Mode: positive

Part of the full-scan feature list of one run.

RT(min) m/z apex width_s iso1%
3.51 612.169 1.5e1 4 -
3.52 112.963 1.2e1 7 -
3.53 110.020 1.4e1 4 -
3.55 334.042 3.6e1 2 -
3.55 457.118 2.9e1 5 -
3.55 156.975 7.1e0 2 -
3.56 114.971 1.2e1 4 -
3.57 128.953 3.9e1 5 -
3.57 169.981 1.2e1 4 -
3.58 155.001 2.0e1 13 -
3.60 636.083 9.1e0 3 -
3.61 603.137 3.4e1 3 -
3.61 681.078 3.0e1 2 -
3.63 427.164 1.4e1 3 -
3.63 130.160 1.4e1 2 -
3.63 457.110 8.1e0 6 -
3.64 159.965 1.1e1 6 -
3.65 158.006 2.1e1 5 -
3.65 112.017 1.3e1 16 -
3.66 177.061 4.8e1 5 -
3.66 727.218 2.4e1 5 -
3.67 467.127 4.9e1 4 -
3.67 449.118 4.4e1 3 -
3.67 111.991 1.5e1 5 -
3.67 565.152 1.1e1 6 -
3.68 130.970 4.0e1 9 -
3.68 145.932 1.1e1 4 -
3.69 112.961 1.2e1 5 -
3.70 401.167 4.5e1 3 -
3.70 100.508 7.1e0 21 -
3.75 115.967 1.2e1 8 -
3.75 110.019 1.0e1 16 -
3.75 114.971 9.1e0 4 -
3.75 159.101 7.1e0 4 -
3.77 128.955 4.4e1 9 -
3.78 186.960 3.5e1 15 -
3.79 744.212 1.1e1 3 -
3.79 452.163 8.8e0 4 -
3.80 318.198 1.3e1 4 -
3.81 607.613 3.2e1 2 -
3.81 564.143 3.0e1 4 -
3.81 579.143 5.2e1 6 -
3.81 681.089 3.2e1 6 -
3.81 614.153 2.6e1 3 -
3.81 102.094 1.8e1 8 -
3.81 581.877 8.2e0 3 -
3.81 676.095 8.1e0 3 -
3.81 171.998 7.1e0 5 -
3.83 128.953 3.7e1 8 -
3.83 177.057 2.1e1 3 -
3.84 111.987 1.2e1 7 -
3.84 100.509 1.0e1 8 -
3.85 608.121 2.8e1 4 -
3.85 112.960 1.6e1 3 -
3.85 586.534 9.1e0 5 -
3.86 635.082 5.2e1 6 -
3.86 111.023 3.3e1 38 -
3.86 338.554 2.6e1 8 -
3.86 629.143 1.2e1 2 -
3.86 608.107 4.4e1 6 -
3.86 597.148 3.1e1 4 -
3.86 609.120 2.0e1 5 -
3.87 600.115 3.1e1 3 -
3.88 587.148 3.0e1 3 -
3.88 422.163 2.6e1 4 -
3.88 1183.275 2.5e1 4 -
3.88 349.152 1.3e1 6 -
3.90 310.044 1.5e1 3 -
3.90 159.964 8.1e0 2 -
3.92 209.157 4.0e1 2 -
3.92 668.096 1.2e1 3 -
3.92 333.048 1.9e1 4 -
3.92 710.078 1.1e1 4 -
3.92 1245.293 8.3e0 4 -
3.93 633.158 4.7e1 3 -
3.93 545.046 2.8e1 3 -
3.96 185.990 8.1e0 3 -
3.96 117.937 7.4e0 8 -
3.97 757.225 4.1e1 3 -
3.97 186.964 3.1e1 9 -
3.97 112.962 1.1e1 7 -
3.98 114.968 1.0e1 3 -
3.99 186.959 2.6e1 6 -
4.01 726.031 2.3e1 2 -
4.02 432.012 2.8e1 5 -
4.03 145.933 1.0e1 3 -
4.03 127.077 1.5e1 3 -
4.05 128.955 4.5e1 17 -
4.05 141.964 4.1e1 4 -
4.06 100.511 7.1e0 4 -
4.07 115.965 1.1e1 3 -
4.08 434.022 4.3e1 3 -
4.08 731.065 4.3e1 2 -
4.08 677.166 1.5e1 4 -
4.08 158.005 1.5e1 20 -
4.10 293.071 2.7e1 3 -
4.10 102.094 1.7e1 6 -
4.10 114.975 1.0e1 11 -
4.11 112.964 1.1e1 6 -
4.12 143.961 7.2e0 5 -
4.15 587.148 4.9e1 3 -
4.15 708.078 9.1e0 3 -
4.16 548.151 5.7e1 4 -
4.16 1182.226 5.6e1 3 -
4.16 1693.500 2.6e1 2 -
4.16 310.036 2.1e1 3 -
4.16 564.382 8.1e0 4 -
4.17 665.094 3.1e1 4 -
4.17 1184.237 2.7e1 2 -
4.19 115.967 1.6e1 7 -
4.19 201.010 7.1e0 3 -
4.20 611.161 2.8e1 7 -
4.20 171.997 8.1e0 4 -
4.21 597.179 2.2e1 4 -
4.22 757.236 2.5e1 4 -
4.22 112.019 1.3e1 6 -
4.23 111.021 3.4e1 23 -
4.23 177.054 1.7e1 3 -
4.24 758.215 1.2e1 5 -
4.24 186.957 2.0e1 4 -
4.24 182.986 1.5e1 4 -
4.25 111.985 1.5e1 5 -
4.25 171.997 8.1e0 4 -
4.26 102.089 1.5e1 9 -
4.26 369.117 1.2e1 2 -
4.27 757.197 1.2e1 5 -
4.28 159.966 9.1e0 5 -
4.30 651.102 3.7e1 3 -
4.30 1245.279 3.2e1 3 -
4.30 594.147 2.5e1 4 -
4.30 633.127 2.2e1 5 -
4.30 611.171 2.1e1 3 -
4.30 567.044 1.0e1 4 -
4.30 325.046 2.3e1 4 -
4.31 325.541 7.7e0 5 -
4.32 338.089 5.7e1 4 -
4.32 155.003 1.9e1 3 -
4.32 112.015 1.5e1 8 -
4.35 111.020 3.0e1 9 -
4.35 128.952 4.0e1 6 -
4.35 112.961 1.1e1 3 -
4.36 742.218 2.1e1 3 -
4.38 779.194 1.9e1 3 -
4.39 664.091 3.2e1 4 -
4.39 202.088 3.1e1 4 -
4.39 472.051 1.1e1 3 -
4.39 236.188 8.1e0 2 -
4.40 407.065 1.4e1 3 -
4.41 771.233 3.8e1 3 -
4.41 143.111 1.4e1 5 -
4.41 819.218 3.9e1 3 -
4.41 840.133 3.6e1 3 -
4.41 657.172 2.0e1 2 -
4.42 680.108 4.3e1 4 -
4.42 801.198 3.0e1 3 -
4.42 559.069 2.8e1 3 -
4.42 1465.339 1.8e1 3 -
4.42 342.073 1.3e1 3 -
4.42 115.972 1.1e1 6 -
4.43 219.104 3.6e1 3 -
4.43 651.636 1.6e1 3 -
4.43 678.603 1.5e1 4 -
4.43 112.960 7.8e0 4 -
4.44 579.178 4.8e1 3 -
4.45 804.429 9.1e0 3 -
4.46 611.172 2.1e1 7 -
4.46 115.964 1.1e1 5 -
4.48 114.970 1.9e1 4 -
4.49 182.985 1.0e1 7 -
4.50 128.955 4.6e1 12 -
4.50 186.963 3.3e1 11 -
4.50 145.934 1.9e1 4 -
4.52 577.176 1.9e1 7 -
4.52 705.128 7.6e0 4 -
4.53 626.190 4.3e1 4 -
4.54 110.019 1.6e1 11 -
4.54 597.189 1.4e1 4 -
4.56 564.369 1.2e1 3 -
4.57 147.048 1.4e1 3 -
4.57 102.094 1.9e1 14 -
4.58 610.205 1.3e1 3 -
4.59 787.217 4.4e1 4 -
4.59 159.966 1.4e1 10 -
4.60 363.136 1.4e1 4 -
4.60 171.998 1.3e1 4 -
4.60 112.964 1.0e1 5 -
4.63 142.961 8.1e0 7 -
4.63 156.969 8.1e0 4 -
4.64 112.018 1.9e1 20 -
4.65 566.267 1.7e1 3 -
4.66 128.956 4.4e1 8 -
4.66 100.511 1.7e1 4 -
4.67 609.178 2.6e1 3 -
4.68 788.214 3.1e1 3 -
4.68 145.938 1.1e1 6 -
4.68 522.207 1.0e1 4 -
4.68 577.164 3.2e1 10 -
4.68 289.995 2.9e1 4 -
4.70 102.091 1.7e1 4 -
4.70 111.985 1.7e1 4 -
